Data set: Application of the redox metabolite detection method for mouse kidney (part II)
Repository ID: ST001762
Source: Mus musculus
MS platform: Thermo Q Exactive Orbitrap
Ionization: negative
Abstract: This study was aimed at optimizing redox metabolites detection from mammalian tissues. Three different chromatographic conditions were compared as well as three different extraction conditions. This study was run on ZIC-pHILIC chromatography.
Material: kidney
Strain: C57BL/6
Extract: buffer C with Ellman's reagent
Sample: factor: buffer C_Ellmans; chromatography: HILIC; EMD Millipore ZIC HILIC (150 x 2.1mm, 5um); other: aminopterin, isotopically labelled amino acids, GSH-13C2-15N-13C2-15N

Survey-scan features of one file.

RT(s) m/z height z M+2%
516 224.083 8.5e4 - -
516 309.102 8.1e4 - -
517 335.043 1.1e5 1 -
517 203.104 4.5e5 - -
517 189.088 4.1e5 - -
517 140.984 3.0e5 - -
517 323.079 2.2e5 1 -
517 174.013 1.9e5 - -
517 364.991 1.8e5 - -
517 236.005 1.7e5 - -
517 255.992 1.7e5 - -
517 191.067 1.7e5 - -
517 169.992 1.6e5 - -
517 242.052 1.5e5 - -
517 95.934 1.5e5 - -
517 229.987 1.4e5 - -
517 226.039 1.1e5 - -
517 221.988 1.1e5 - -
517 125.900 1.0e5 - -
517 249.025 9.5e4 - -
517 398.058 9.2e4 - -
517 144.030 8.5e4 - -
517 185.082 7.8e4 - -
518 306.985 3.4e5 1 -
518 426.937 1.1e5 - -
519 353.073 6.1e5 - -
519 308.099 5.3e5 - -
519 310.078 4.6e5 - -
519 148.033 2.5e5 - -
519 146.046 2.0e5 - -
519 280.976 1.9e5 - -
519 388.082 1.4e5 1 -
519 265.148 1.4e5 - -
519 405.089 1.3e5 - -
519 328.014 1.2e5 - -
519 118.015 1.2e5 - -
519 282.033 1.0e5 - -
519 162.049 9.9e4 - -
519 358.025 9.7e4 - -
519 494.045 9.6e4 - -
519 199.000 9.3e4 - -
519 166.023 8.8e4 - -
519 213.002 8.7e4 - -
519 131.024 8.4e4 - -
520 299.025 9.5e4 - -
520 292.067 2.1e5 1 -
520 375.079 1.5e5 - -
520 205.053 1.1e5 - -
522 387.078 8.7e5 - -
522 298.114 5.0e5 1 17
522 366.109 4.3e5 - -
522 283.030 3.4e5 - -
522 380.073 1.8e5 1 -
522 463.093 1.5e5 - -
522 269.014 1.3e5 - -
522 378.085 1.1e5 - -
522 177.041 1.1e5 - -
522 112.012 1.0e5 - -
522 237.099 9.4e4 - -
522 396.096 8.6e4 - -
522 273.145 8.5e4 - -
523 359.120 3.6e5 - -
523 401.058 3.5e5 - -
523 547.168 1.5e5 - -
523 383.101 9.7e5 1 5
523 353.993 3.1e5 - -
523 368.109 2.8e5 1 -
523 472.064 2.0e5 1 -
523 397.080 2.0e5 1 -
523 384.989 1.9e5 - -
523 334.126 1.5e5 1 -
523 369.085 1.5e5 1 -
523 127.999 1.4e5 - -
523 354.077 9.7e4 - -
523 181.029 8.9e4 - -
524 353.054 5.3e5 1 -
524 257.981 5.1e5 - -
524 352.094 4.1e5 - -
524 378.073 3.1e5 - -
524 382.104 2.6e5 - -
524 339.074 1.5e5 - -
524 351.074 1.1e5 - -
524 394.080 8.6e4 - -
525 88.040 7.9e5 - -
525 219.071 5.3e5 - -
525 141.017 3.8e5 - -
525 610.611 3.2e5 2 -
525 245.012 2.5e5 - -
525 193.072 2.4e5 - -
525 153.017 2.3e5 - -
525 184.991 1.8e5 - -
525 157.087 1.7e5 - -
525 686.103 1.4e5 1 -
525 385.981 1.3e5 - -
525 176.044 1.1e5 - -
525 273.007 1.1e5 - -
525 666.125 1.1e5 - -
525 187.022 1.1e5 - -
525 254.698 1.0e5 - -
525 402.061 9.9e4 - -
